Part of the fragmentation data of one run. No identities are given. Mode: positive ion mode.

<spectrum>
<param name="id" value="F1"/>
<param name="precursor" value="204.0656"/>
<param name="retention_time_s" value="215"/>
<mz_values>56.9655 69.0343 82.0860 84.9601 139.9815 146.9675 161.0116 171.9730</mz_values>
<intensity_values>100 40 24 51 44 22 27 28</intensity_values>
</spectrum>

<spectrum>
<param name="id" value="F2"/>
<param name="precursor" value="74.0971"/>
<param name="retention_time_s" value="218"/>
<mz_values>56.0502 57.0342 57.0705 74.0970</mz_values>
<intensity_values>34 13 2 100</intensity_values>
</spectrum>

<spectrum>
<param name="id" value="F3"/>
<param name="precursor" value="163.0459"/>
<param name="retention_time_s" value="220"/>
<mz_values>56.9655 80.9455 84.9602 98.9559 116.9663 122.0191 138.0343 139.9820 140.0297 163.0457</mz_values>
<intensity_values>6 21 8 7 36 8 8 60 100 44</intensity_values>
</spectrum>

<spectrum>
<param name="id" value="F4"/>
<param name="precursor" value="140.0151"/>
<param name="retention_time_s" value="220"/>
<mz_values>56.9655 74.0969 80.9455 114.0890 116.9656 116.9716</mz_values>
<intensity_values>25 100 8 6 18 4</intensity_values>
</spectrum>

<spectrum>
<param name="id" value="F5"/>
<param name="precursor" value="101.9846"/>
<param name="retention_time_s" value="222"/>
<mz_values>56.9655 70.0131 79.0184 88.0235</mz_values>
<intensity_values>100 14 52 23</intensity_values>
</spectrum>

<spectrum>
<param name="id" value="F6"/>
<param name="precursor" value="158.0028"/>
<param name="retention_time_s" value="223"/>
<mz_values>56.9655 60.9872 78.9975 97.0079 106.9922 120.0238 125.0025 130.0080 148.0183 158.0034</mz_values>
<intensity_values>4 2 25 65 57 6 100 8 7 3</intensity_values>
</spectrum>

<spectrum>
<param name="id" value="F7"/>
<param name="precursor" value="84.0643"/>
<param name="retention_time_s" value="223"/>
<mz_values>56.0502 57.0707 60.9583 62.9859 67.0548</mz_values>
<intensity_values>100 3 3 2 3</intensity_values>
</spectrum>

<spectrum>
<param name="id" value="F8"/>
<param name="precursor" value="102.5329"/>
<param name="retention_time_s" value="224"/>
<mz_values>56.9655 70.0132 79.0184 88.0235</mz_values>
<intensity_values>100 11 40 20</intensity_values>
</spectrum>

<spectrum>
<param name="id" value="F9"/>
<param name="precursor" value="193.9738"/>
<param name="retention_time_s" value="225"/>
<mz_values>58.0658 107.0494 135.0440</mz_values>
<intensity_values>24 18 100</intensity_values>
</spectrum>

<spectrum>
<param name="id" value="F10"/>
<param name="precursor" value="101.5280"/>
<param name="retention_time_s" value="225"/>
<mz_values>56.9655 70.0131 79.0183 88.0235</mz_values>
<intensity_values>100 19 52 15</intensity_values>
</spectrum>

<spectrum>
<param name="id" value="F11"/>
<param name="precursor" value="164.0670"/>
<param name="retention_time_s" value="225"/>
<mz_values>56.9655 82.0144 100.0247 117.9662 118.0351 120.1023 123.0402 140.0300 140.9816 141.0247</mz_values>
<intensity_values>2 14 100 3 24 3 16 8 12 36</intensity_values>
</spectrum>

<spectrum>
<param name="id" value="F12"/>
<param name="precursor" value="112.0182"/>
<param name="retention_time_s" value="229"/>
<mz_values>56.9655 61.0402 68.0080 70.9421 77.0133 86.0183 89.0024 95.0240 98.0075 100.0291</mz_values>
<intensity_values>59 24 37 7 100 32 76 4 65 6</intensity_values>
</spectrum>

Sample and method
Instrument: Q Exactive Plus
This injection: setting: city: Oklahoma City; material: backyard soil; method: C18 reverse phase, positive mode, Q Exactive Plus; extract: methanol/dichloromethane/ethyl acetate/acetonitrile 1:1:1:1; state: OK
Project: Universtiy of Oklahoma USA soils 2019
